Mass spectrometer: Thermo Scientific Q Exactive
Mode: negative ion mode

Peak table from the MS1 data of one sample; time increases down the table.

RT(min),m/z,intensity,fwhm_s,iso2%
6.80,977.349,1.2e5,14,-
6.81,70.965,1.2e5,7,-
6.81,918.009,1.1e5,34,-
6.82,293.176,1.5e5,23,-
6.82,693.668,1.3e5,2,-
6.82,534.991,1.2e5,9,-
6.83,931.258,1.3e5,3,-
6.83,639.001,1.1e5,14,-
6.83,929.005,1.1e5,2,-
6.88,943.345,1.2e5,24,-
6.89,390.321,1.1e5,22,-
6.89,555.322,1.1e5,7,-
6.89,919.506,1.1e5,8,-
6.90,534.325,1.3e5,5,-
6.90,656.669,1.1e5,4,-
6.91,943.511,1.5e5,26,-
6.92,83.025,4.2e5,2,-
6.92,70.965,1.2e5,4,-
6.92,917.010,1.1e5,4,-
6.93,904.259,1.2e5,6,-
6.93,243.027,1.2e5,10,-
6.94,821.669,1.3e5,8,-
6.94,729.003,1.3e5,7,-
6.94,465.652,1.2e5,8,-
6.94,926.343,1.2e5,14,-
6.95,836.507,1.5e5,8,-
6.95,644.326,1.1e5,6,-
6.96,406.167,1.5e5,5,-
6.96,891.007,1.2e5,14,-
6.96,265.075,1.9e5,10,-
6.97,288.620,4.2e5,4,-
6.97,189.004,1.3e5,9,-
6.97,930.760,1.2e5,3,-
6.97,122.976,2.6e5,68,-
6.97,243.046,1.5e5,11,-
6.97,287.612,1.4e5,4,-
6.98,241.030,2.9e5,11,-
6.98,838.337,1.2e5,9,-
6.98,296.617,7.3e5,3,-
6.98,295.609,2.5e5,3,-
6.98,226.012,1.3e5,58,-
6.99,556.299,7.6e5,4,-
6.99,599.320,5.9e5,4,-
6.99,554.346,5.5e5,3,-
6.99,602.345,2.7e5,3,-
6.99,410.201,2.0e5,4,-
6.99,595.289,1.3e5,4,-
6.99,580.362,1.1e5,3,-
6.99,452.278,8.7e5,4,-
6.99,142.998,2.7e5,15,-
6.99,528.308,2.2e5,5,-
6.99,208.986,2.2e5,8,-
6.99,478.294,2.1e5,5,-
6.99,319.176,1.5e5,3,-
7.00,524.278,7.4e5,4,-
7.00,264.636,2.2e5,5,-
7.00,476.278,1.9e5,4,-
7.00,544.317,1.6e5,5,-
7.00,228.043,1.3e5,4,-
7.00,270.618,1.1e5,3,-
7.00,480.310,9.5e5,4,-
7.00,582.377,2.8e5,3,-
7.00,508.340,1.8e5,4,-
7.00,643.289,1.4e5,4,-
7.00,528.285,1.4e5,4,-
7.00,509.123,1.3e5,4,-
7.00,506.325,1.1e5,2,-
7.01,100.004,2.2e5,8,-
7.01,453.282,2.1e5,5,-
7.01,524.299,1.8e5,5,-
7.01,504.310,1.6e5,3,-
7.01,305.160,1.5e5,5,-
7.01,568.268,1.5e5,5,-
7.01,330.134,1.4e5,2,-
7.01,661.276,1.3e5,5,-
7.01,264.130,1.2e5,5,-
7.01,199.805,6.2e5,2,-
7.01,158.847,5.1e5,2,-
7.02,231.077,4.6e5,5,-
7.02,267.054,1.4e5,5,-
7.03,229.956,1.4e5,18,-
7.03,749.004,1.2e5,3,-
7.04,837.505,3.1e5,5,-
7.04,70.926,1.9e5,9,-
7.04,819.006,1.7e5,19,-
7.04,677.997,1.5e5,7,-
7.04,784.667,1.4e5,5,-
7.04,303.013,1.3e5,9,-
7.04,919.506,1.3e5,7,-
7.04,358.480,1.2e5,11,-
7.04,436.986,1.1e5,4,-
7.05,528.263,3.8e5,7,-
7.05,835.010,2.5e5,19,-
7.05,873.340,2.4e5,5,-
7.05,756.504,1.2e5,14,-
7.05,928.340,1.1e5,3,-
7.05,106.041,3.6e5,3,-
7.05,263.628,3.2e5,7,-
7.05,624.994,3.1e5,21,-
7.05,728.005,1.7e5,4,-
